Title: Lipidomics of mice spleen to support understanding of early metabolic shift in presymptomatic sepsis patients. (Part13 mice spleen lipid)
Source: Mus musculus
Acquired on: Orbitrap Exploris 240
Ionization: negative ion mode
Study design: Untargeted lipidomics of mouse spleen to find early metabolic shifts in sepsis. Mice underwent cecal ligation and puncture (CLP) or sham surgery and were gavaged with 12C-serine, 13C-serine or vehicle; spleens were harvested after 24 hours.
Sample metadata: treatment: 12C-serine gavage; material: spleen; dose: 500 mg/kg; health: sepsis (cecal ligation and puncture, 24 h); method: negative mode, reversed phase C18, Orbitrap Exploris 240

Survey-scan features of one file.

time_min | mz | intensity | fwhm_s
13.44 | 1022.219 | 2.3e5 | 3
13.44 | 1178.777 | 2.2e5 | 3
13.45 | 995.260 | 3.3e5 | 3
13.45 | 248.960 | 2.8e5 | 21
13.45 | 910.653 | 1.8e5 | 5
13.45 | 205.840 | 1.8e5 | 19
13.45 | 1239.166 | 1.6e5 | 12
13.46 | 368.889 | 1.5e5 | 8
13.47 | 261.892 | 1.9e5 | 21
13.47 | 1152.763 | 1.5e5 | 3
13.48 | 624.557 | 2.2e5 | 3
13.48 | 1157.181 | 1.7e5 | 6
13.48 | 316.948 | 1.6e5 | 16
13.48 | 418.071 | 9.5e4 | 11
13.49 | 894.155 | 7.9e5 | 3
13.49 | 1110.118 | 7.0e5 | 4
13.49 | 1153.187 | 6.3e5 | 5
13.49 | 1151.189 | 5.6e5 | 5
13.49 | 806.104 | 3.9e5 | 3
13.49 | 1101.174 | 3.5e5 | 3
13.49 | 1056.093 | 3.1e5 | 3
13.49 | 1206.101 | 2.3e5 | 3
13.49 | 1055.091 | 2.1e5 | 3
13.49 | 1115.134 | 2.0e5 | 3
13.49 | 1125.175 | 1.8e5 | 5
13.49 | 1117.139 | 1.2e5 | 5
13.49 | 439.888 | 1.1e5 | 4
13.49 | 582.879 | 9.7e4 | 7
13.50 | 1037.197 | 4.4e5 | 4
13.50 | 1155.186 | 3.5e5 | 7
13.50 | 702.544 | 2.3e5 | 3
13.50 | 514.893 | 1.4e5 | 9
13.50 | 384.935 | 1.3e5 | 5
13.50 | 1010.130 | 1.2e5 | 5
13.50 | 300.902 | 9.3e4 | 18
13.52 | 378.918 | 3.6e5 | 23
13.52 | 894.659 | 2.1e5 | 5
13.52 | 844.644 | 1.4e5 | 6
13.53 | 868.644 | 2.6e5 | 3
13.53 | 1214.153 | 2.1e5 | 20
13.53 | 1267.228 | 1.9e5 | 4
13.53 | 1239.170 | 1.1e5 | 4
13.54 | 1042.119 | 7.4e5 | 3
13.54 | 593.122 | 6.7e5 | 3
13.54 | 1032.091 | 6.0e5 | 3
13.54 | 1040.122 | 5.6e5 | 3
13.54 | 745.137 | 4.6e5 | 4
13.54 | 964.211 | 3.6e5 | 3
13.54 | 833.190 | 3.1e5 | 3
13.54 | 1030.096 | 3.1e5 | 3
13.54 | 819.175 | 2.2e5 | 3
13.54 | 327.921 | 9.3e4 | 5
13.55 | 226.966 | 1.4e5 | 19
13.55 | 229.874 | 9.3e4 | 8
13.56 | 840.657 | 3.6e5 | 3
13.56 | 1114.123 | 2.1e5 | 6
13.56 | 758.570 | 1.7e5 | 3
13.56 | 371.901 | 1.4e5 | 13
13.57 | 1128.174 | 7.0e5 | 2
13.57 | 1033.185 | 4.0e5 | 3
13.57 | 814.641 | 2.6e5 | 3
13.57 | 796.546 | 2.2e5 | 5
13.57 | 1108.116 | 2.1e5 | 3
13.58 | 1232.203 | 6.8e5 | 10
13.58 | 872.684 | 3.8e5 | 3
13.58 | 921.150 | 3.3e5 | 3
13.58 | 950.163 | 3.1e5 | 2
13.58 | 949.164 | 3.1e5 | 3
13.58 | 1156.187 | 2.9e5 | 3
13.59 | 1061.636 | 4.3e5 | 6
13.59 | 909.637 | 3.6e5 | 4
13.59 | 846.562 | 3.2e5 | 3
13.59 | 1073.168 | 3.0e5 | 6
13.59 | 201.071 | 3.0e5 | 5
13.59 | 973.647 | 2.0e5 | 5
13.60 | 941.635 | 3.6e5 | 5
13.60 | 1123.607 | 3.2e5 | 4
13.60 | 1002.596 | 2.9e5 | 5
13.60 | 1223.180 | 2.1e5 | 5
13.61 | 1016.725 | 6.3e5 | 4
13.61 | 915.633 | 6.3e5 | 6
13.61 | 1055.621 | 5.9e5 | 5
13.61 | 874.665 | 5.3e5 | 5
13.61 | 203.074 | 4.9e5 | 5
13.61 | 227.495 | 2.7e5 | 5
13.61 | 797.651 | 2.6e5 | 4
13.61 | 1302.170 | 2.4e5 | 4
13.61 | 932.622 | 1.7e5 | 5
13.62 | 1323.191 | 3.3e5 | 4
13.62 | 1289.173 | 3.2e5 | 10
13.64 | 860.639 | 4.8e5 | 5
13.64 | 983.619 | 3.8e5 | 5
13.64 | 1268.172 | 3.8e5 | 5
13.64 | 1010.635 | 2.5e5 | 5
13.64 | 1322.188 | 2.5e5 | 4
13.64 | 1313.158 | 2.4e5 | 5
13.64 | 1300.169 | 2.2e5 | 4
13.65 | 1021.220 | 7.3e5 | 5
13.65 | 905.228 | 7.3e5 | 4
13.65 | 593.122 | 7.0e5 | 4
